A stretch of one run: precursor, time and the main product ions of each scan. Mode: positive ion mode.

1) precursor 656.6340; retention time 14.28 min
(142.9481 100)
(383.2791 26)
(467.4091 13)
(536.4362 5)

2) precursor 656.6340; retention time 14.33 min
(142.9481 100)
(383.2805 12)
(536.4376 10)

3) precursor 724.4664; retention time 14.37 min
(71.0851 5)
(90.8728 4)
(211.8863 47)
(211.9005 100)
(211.9200 21)
(211.9286 20)
(211.9371 20)
(211.9458 15)
(229.8736 5)
(295.2007 4)
(367.6552 5)
(604.5370 8)
(626.5182 38)
(690.5101 5)

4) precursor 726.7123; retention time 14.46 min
(211.8838 22)
(211.8976 100)
(211.9081 17)
(211.9176 13)
(211.9261 15)
(211.9346 13)
(211.9426 9)
(211.9513 5)
(228.1441 4)

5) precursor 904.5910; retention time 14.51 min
(64.9581 4)
(142.9480 53)
(178.0839 5)
(184.0266 4)
(274.2862 4)
(281.0638 5)
(434.4117 5)
(588.4659 25)
(712.6951 9)
(725.4987 20)
(782.5693 8)
(784.5731 100)
(806.4876 10)

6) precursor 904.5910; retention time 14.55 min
(86.0969 5)
(98.0400 4)
(142.9479 41)
(176.0169 5)
(211.8929 99)
(211.9056 17)
(211.9131 17)
(211.9220 9)
(211.9301 8)
(211.9381 8)
(211.9463 6)
(588.4681 7)
(719.4592 7)
(725.5016 29)
(748.0706 5)
(782.5692 13)
(784.5728 100)
(846.7198 4)

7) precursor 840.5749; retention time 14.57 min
(71.0705 5)
(211.8753 6)
(211.8842 36)
(211.8978 100)
(211.9241 8)
(211.9323 9)
(211.9403 6)
(225.0122 5)
(290.8842 4)
(350.2584 5)
(402.0747 5)
(411.4756 6)
(433.8409 5)
(647.3322 5)
(651.1257 5)
(720.4646 6)
(742.4395 5)
(781.5132 6)

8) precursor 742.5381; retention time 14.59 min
(120.9665 12)
(164.0083 100)
(165.0120 9)
(166.0129 8)
(579.5240 19)
(601.5088 45)
(699.4844 41)

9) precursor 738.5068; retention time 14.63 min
(62.9305 5)
(170.8344 8)
(211.8875 71)
(211.9013 100)
(211.9118 22)
(211.9269 20)
(211.9352 11)
(211.9515 10)
(214.0697 6)
(441.3614 6)
(491.8967 8)
(633.5162 6)
(680.7767 6)
(701.6491 5)
(721.2245 6)

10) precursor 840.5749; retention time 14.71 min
(86.0969 16)
(146.9818 8)
(657.5198 17)
(781.5140 100)
(840.5863 51)

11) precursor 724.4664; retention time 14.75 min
(141.0757 4)
(146.9818 6)
(211.8831 33)
(211.8967 100)
(211.9232 9)
(211.9313 8)
(211.9395 6)
(320.0170 5)
(323.2491 4)
(343.7726 5)
(389.0868 4)
(452.0453 4)
(547.4706 5)
(597.7040 5)
(600.5026 7)

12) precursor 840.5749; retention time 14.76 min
(86.0969 13)
(146.9818 8)
(657.5215 21)
(781.5138 100)
(840.5870 45)

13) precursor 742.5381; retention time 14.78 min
(120.9664 10)
(164.0084 100)
(165.0120 13)
(166.0123 8)
(579.5287 17)
(601.5081 50)
(698.4810 5)
(699.4838 59)
(712.5672 11)

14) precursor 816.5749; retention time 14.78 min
(78.0393 4)
(184.0732 44)
(211.8837 30)
(211.8973 100)
(211.9240 12)
(211.9322 7)
(211.9402 8)
(282.9349 4)
(367.4289 4)
(577.5181 29)
(603.5350 23)
(627.5355 5)
(740.8356 4)

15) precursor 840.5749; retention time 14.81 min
(86.0963 13)
(146.9818 9)
(657.5214 23)
(781.5135 100)
(840.5871 44)

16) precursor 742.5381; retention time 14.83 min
(154.8334 5)
(164.0084 100)
(165.0123 5)
(166.0124 6)
(528.7779 19)
(546.7889 34)
(579.5234 11)
(601.5082 47)
(698.4835 7)
(699.4833 50)
(712.5554 25)

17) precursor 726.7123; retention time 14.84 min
(187.0021 4)
(211.8945 100)
(211.9154 11)
(211.9237 7)
(211.9319 8)
(211.9401 11)

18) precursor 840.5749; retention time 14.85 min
(86.0969 14)
(146.9817 9)
(657.5212 23)
(781.5133 100)
(840.5870 45)

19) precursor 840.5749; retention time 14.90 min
(86.0969 14)
(146.9818 9)
(657.5215 24)
(781.5136 100)
(840.5872 46)

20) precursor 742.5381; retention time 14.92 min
(87.9490 5)
(89.1037 6)
(156.8620 6)
(164.0083 45)
(165.0127 7)
(394.1011 7)
(475.2812 7)
(528.7780 76)
(546.7883 100)
(579.5264 10)
(601.5068 25)
(699.4815 32)
(712.6302 15)
(712.7028 12)

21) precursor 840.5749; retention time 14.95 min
(86.0969 13)
(146.9818 8)
(657.5213 22)
(781.5135 100)
(840.5870 45)

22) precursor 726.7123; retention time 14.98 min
(54.9815 7)
(64.9967 6)
(91.9526 7)
(125.1576 7)
(127.1436 6)
(132.9495 6)
(181.0394 7)
(201.0549 6)
(222.0436 6)
(335.2576 13)
(392.2932 11)
(601.1542 7)
(637.8777 7)
(685.4358 100)
(691.9088 7)
(713.2189 11)

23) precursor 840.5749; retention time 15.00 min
(86.0969 14)
(146.9817 8)
(546.7887 4)
(657.5217 22)
(781.5137 100)
(840.5872 45)

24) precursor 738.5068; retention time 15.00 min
(74.0970 96)
(75.1002 19)
(76.0761 18)
(211.8819 30)
(211.8957 100)
(211.9147 13)
(211.9230 16)
(211.9313 9)
(211.9392 9)
(211.9477 6)
(240.0623 4)
(244.1245 5)
(259.0358 5)
(360.8881 5)
(448.2849 5)
(609.3965 10)
(647.4301 5)
(665.4615 10)

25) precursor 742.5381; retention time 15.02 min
(51.9023 6)
(94.8801 6)
(164.0083 14)
(168.8845 6)
(261.7109 6)
(285.9069 6)
(343.7618 6)
(510.7677 7)
(528.7788 71)
(546.7886 100)
(568.1187 6)
(579.5245 8)
(711.9618 25)

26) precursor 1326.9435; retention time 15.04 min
(495.2660 7)
(551.3284 40)
(552.3318 28)
(607.3910 100)
(608.3944 83)
(663.4536 91)
(664.4570 91)

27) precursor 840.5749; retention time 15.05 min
(86.0969 12)
(146.9819 9)
(657.5219 22)
(781.5140 100)

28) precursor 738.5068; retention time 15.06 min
(74.0970 100)
(75.1003 18)
(76.0762 16)
(665.4606 5)
(711.9586 11)

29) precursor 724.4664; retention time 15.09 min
(60.0564 11)
(60.0814 13)
(61.9659 5)
(62.0607 6)
(218.2649 6)
(248.9039 7)
(253.2003 5)
(351.3435 6)
(512.3560 6)
(551.3290 14)
(552.3319 38)
(607.3912 24)
(608.3939 100)
(609.4008 6)
(663.4524 25)
(664.4579 74)
(665.4583 20)
(712.2206 8)

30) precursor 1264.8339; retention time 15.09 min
(179.9445 5)
(194.8657 4)
(211.8884 100)
(211.9021 41)
(211.9094 23)
(211.9187 8)
(211.9269 11)
(211.9349 8)
(211.9430 8)
(232.8668 5)
(403.4039 5)
(430.3842 5)
(480.8434 8)
(502.0520 5)
(551.3505 5)
(594.6490 6)
(838.9436 5)
(1096.1758 5)

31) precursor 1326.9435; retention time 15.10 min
(495.2661 7)
(551.3282 39)
(552.3316 26)
(607.3908 100)
(608.3942 80)
(663.4534 90)
(664.4567 93)

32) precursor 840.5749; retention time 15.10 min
(86.0969 13)
(146.9818 9)
(546.7896 7)
(657.5213 22)
(781.5142 100)

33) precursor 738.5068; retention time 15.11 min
(74.0970 100)
(75.1004 22)
(76.0763 19)
(607.3937 5)
(609.3988 5)
(663.4485 5)
(665.4608 5)
(711.7439 5)
(711.8177 7)

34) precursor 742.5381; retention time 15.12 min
(66.0997 5)
(80.0500 7)
(82.0037 5)
(84.0896 5)
(273.0664 6)
(298.8247 6)
(347.2617 7)
(360.0006 6)
(510.7678 6)
(524.2028 7)
(528.7776 71)
(546.7884 100)
(672.8056 6)
(712.7390 25)

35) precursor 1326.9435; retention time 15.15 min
(211.8906 33)
(211.9199 4)
(495.2661 5)
(551.3284 38)
(552.3320 21)
(607.3909 100)
(608.3939 79)
(663.4530 93)
(664.4568 95)

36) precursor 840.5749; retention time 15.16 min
(86.0969 15)
(146.9819 9)
(546.7886 19)
(657.5223 19)
(781.5143 100)
(840.5869 44)

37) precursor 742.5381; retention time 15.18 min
(161.1136 5)
(164.0088 5)
(426.8277 5)
(430.2073 5)
(520.5016 4)
(528.7784 54)
(546.7881 100)
(637.8088 4)
(712.5074 16)

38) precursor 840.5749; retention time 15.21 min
(86.0969 13)
(146.9816 8)
(528.7786 8)
(546.7880 27)
(626.7544 5)
(644.7645 7)
(657.5224 24)
(781.5139 100)
(840.5875 47)

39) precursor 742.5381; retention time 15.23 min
(164.0083 4)
(187.0289 4)
(298.2426 4)
(510.7655 5)
(528.7780 78)
(546.7881 100)
(608.7443 7)
(712.6006 15)

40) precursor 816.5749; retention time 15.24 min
(86.0970 15)
(146.9819 7)
(184.0737 5)
(633.5232 26)
(712.9026 8)
(757.5150 100)

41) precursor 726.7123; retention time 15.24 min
(62.8909 5)
(62.8969 4)
(114.9123 5)
(169.0116 4)
(211.8897 100)
(211.9041 31)
(211.9144 28)
(211.9241 29)
(211.9331 28)
(211.9420 22)
(211.9513 6)
(307.0245 5)
(354.1764 5)
(466.9372 5)
(489.8364 4)
(520.9662 5)
(685.4357 6)

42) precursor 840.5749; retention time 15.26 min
(86.0969 16)
(146.9816 8)
(211.8853 17)
(211.9008 14)
(211.9115 7)
(211.9216 7)
(211.9308 7)
(211.9397 6)
(528.7778 5)
(546.7884 34)
(626.7534 5)
(644.7646 7)
(657.5216 17)
(781.5139 100)
(840.5873 46)

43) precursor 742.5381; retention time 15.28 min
(200.1842 4)
(263.0538 4)
(296.3426 5)
(370.8478 5)
(485.2583 4)
(510.7658 6)
(528.7783 62)
(546.7886 100)
(608.7430 7)
(638.6745 4)
(683.3209 4)
(688.9910 5)
(712.7269 18)
(712.7931 4)

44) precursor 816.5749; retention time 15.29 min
(86.0969 14)
(146.9818 11)
(633.5213 20)
(757.5139 100)

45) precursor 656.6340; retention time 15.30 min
(63.0530 5)
(211.8887 100)
(211.9030 30)
(211.9128 26)
(211.9223 29)
(211.9313 26)
(211.9401 23)
(211.9489 6)
(211.9596 6)
(311.2585 41)
(327.2523 10)
(408.4733 5)
(431.5305 6)
(505.2560 5)
(545.4555 9)
(547.4717 74)
(551.6939 5)
(563.4664 19)

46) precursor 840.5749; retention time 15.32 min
(86.0969 13)
(146.9820 10)
(528.7778 11)
(546.7888 46)
(644.7650 10)
(657.5206 22)
(781.5140 100)

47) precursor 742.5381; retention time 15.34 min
(70.0745 4)
(85.1185 4)
(141.0833 5)
(211.8839 51)
(211.8984 80)
(211.9081 26)
(211.9180 22)
(211.9266 22)
(211.9351 17)
(211.9435 9)
(261.1309 5)
(510.7673 5)
(528.7781 70)
(546.7882 100)

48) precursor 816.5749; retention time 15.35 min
(86.0969 15)
(146.9817 12)
(633.5214 22)
(757.5137 100)

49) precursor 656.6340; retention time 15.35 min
(58.0657 11)
(75.0446 4)
(309.2423 13)
(311.2581 76)
(327.2527 31)
(545.4568 10)
(547.4722 100)
(563.4688 23)

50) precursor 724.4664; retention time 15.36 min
(51.9925 5)
(85.0164 6)
(98.0634 5)
(107.9211 5)
(123.0914 6)
(211.8847 71)
(211.8990 100)
(211.9093 31)
(211.9181 23)
(211.9266 22)
(211.9349 26)
(211.9432 10)
(211.9521 8)
(224.0859 7)
(229.9339 6)
(279.7313 6)
(427.6581 6)

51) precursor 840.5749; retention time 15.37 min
(86.0969 16)
(146.9818 10)
(528.7769 8)
(546.7879 48)
(644.7642 13)
(657.5209 24)
(712.5649 4)
(781.5136 100)

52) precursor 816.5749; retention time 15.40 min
(86.0969 16)
(146.9818 11)
(633.5216 22)
(757.5138 100)

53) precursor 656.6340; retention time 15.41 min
(59.0717 5)
(62.0645 5)
(73.8820 6)
(94.9405 7)
(169.1590 5)
(294.7326 5)
(306.3030 5)
(309.2422 12)
(311.2579 69)
(327.2530 23)
(381.3145 11)
(382.3185 24)
(434.6774 6)
(544.5542 6)
(547.4722 100)
(563.4647 22)
(638.5545 23)
(639.3608 7)

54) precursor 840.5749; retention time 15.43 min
(86.0968 17)
(146.9815 5)
(528.7768 12)
(546.7880 68)
(644.7646 18)
(657.5228 24)
(712.5483 11)
(781.5140 100)

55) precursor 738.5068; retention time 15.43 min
(57.9507 4)
(89.0499 6)
(120.9953 5)
(147.0554 5)
(163.8568 6)
(211.8876 100)
(211.9016 58)
(211.9103 26)
(211.9195 22)
(211.9279 23)
(211.9365 18)
(211.9447 9)
(407.8114 6)

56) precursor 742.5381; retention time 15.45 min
(66.8827 4)
(88.0820 4)
(229.7622 5)
(303.3001 5)
(309.7655 4)
(329.1544 5)
(361.4037 5)
(528.7773 75)
(532.8237 5)
(546.7878 100)
(549.4650 5)
(608.7452 9)
(641.5000 5)
(712.4384 10)
(712.5019 6)

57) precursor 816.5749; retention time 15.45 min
(86.0969 15)
(146.9818 11)
(633.5215 21)
(757.5139 100)

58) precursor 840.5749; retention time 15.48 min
(86.0968 15)
(146.9816 5)
(184.0732 4)
(528.7783 6)
(546.7886 51)
(626.7500 4)
(644.7647 12)
(657.5203 26)
(711.4883 6)
(781.5144 100)
(807.0255 4)

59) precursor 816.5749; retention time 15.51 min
(86.0969 15)
(146.9817 11)
(633.5215 23)
(757.5138 100)

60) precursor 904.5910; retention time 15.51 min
(156.1381 12)
(330.1819 16)
(651.5349 100)
(711.5543 8)
(806.4882 5)

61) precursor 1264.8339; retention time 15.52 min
(138.0040 4)
(184.0736 6)
(210.1769 4)
(211.8902 100)
(211.9113 15)
(211.9201 16)
(211.9285 14)
(211.9368 7)
(211.9452 6)
(520.6138 4)
(816.5859 7)
(930.5931 4)
(1015.4000 4)
(1074.3370 4)

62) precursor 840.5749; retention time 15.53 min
(86.0969 15)
(141.0112 4)
(546.7861 30)
(657.5202 29)
(781.5148 100)
(790.7831 4)
(799.3058 4)
(840.5859 50)

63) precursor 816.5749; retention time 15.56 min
(86.0969 15)
(146.9817 10)
(633.5215 21)
(757.5139 100)

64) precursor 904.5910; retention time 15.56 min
(156.1385 6)
(184.0737 5)
(211.8720 4)
(211.8810 16)
(211.8947 71)
(211.9049 11)
(211.9230 10)
(211.9315 11)
(211.9398 6)
(330.1825 61)
(651.5343 100)

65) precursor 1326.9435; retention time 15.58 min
(211.8941 100)
(211.9139 17)
(211.9230 17)
(211.9313 15)
(211.9398 14)
(211.9482 6)
(255.0925 4)
(640.4302 4)
(699.9696 4)
(919.3152 4)
(1066.8472 4)

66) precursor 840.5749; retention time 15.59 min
(64.9626 4)
(86.0971 8)
(184.0735 8)
(251.1071 4)
(528.7772 6)
(546.7882 43)
(626.7576 4)
(644.7670 6)
(657.5240 25)
(712.5546 16)
(781.5132 100)
(840.5839 38)

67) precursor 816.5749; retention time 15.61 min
(86.0962 15)
(146.9817 12)
(633.5212 21)
(757.5137 100)

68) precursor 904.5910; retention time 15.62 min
(184.0735 18)
(330.1825 100)
(651.5343 23)
(712.6343 10)

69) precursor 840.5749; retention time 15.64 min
(86.0968 6)
(184.0735 17)
(528.7763 15)
(546.7887 100)
(626.7514 4)
(644.7644 21)
(657.5194 8)
(712.5830 13)
(781.5143 72)
(840.5837 30)

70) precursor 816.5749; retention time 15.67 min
(86.0969 14)
(146.9818 10)
(633.5212 21)
(757.5140 100)

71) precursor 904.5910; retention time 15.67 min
(184.0731 31)
(330.1827 100)
(651.5328 7)
(712.6624 6)

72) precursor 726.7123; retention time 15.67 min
(56.8960 5)
(68.0716 5)
(211.8822 44)
(211.8976 100)
(211.9090 28)
(211.9198 34)
(211.9288 39)
(211.9380 26)
(211.9468 15)

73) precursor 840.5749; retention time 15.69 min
(86.0968 7)
(184.0735 27)
(211.8901 72)
(211.9047 20)
(211.9148 19)
(211.9245 20)
(211.9332 21)
(211.9423 15)
(528.7773 22)
(544.3382 18)
(546.7885 100)
(626.7556 10)
(644.7676 23)
(657.5211 15)
(781.5126 64)
(840.5851 23)

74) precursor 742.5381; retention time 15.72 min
(488.3416 6)
(528.7781 72)
(546.7883 100)
(712.7301 13)

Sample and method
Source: Saccharomyces cerevisiae
Mass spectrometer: Q Exactive
Sample: material: yeast lipid extract spiked with target lipid standards; method: LC-MS PRM, Q Exactive HF, C18 reverse phase
Data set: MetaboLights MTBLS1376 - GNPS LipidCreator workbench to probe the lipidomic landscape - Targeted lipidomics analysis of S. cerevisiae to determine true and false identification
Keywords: GNPS Metabolomics MetaboLights
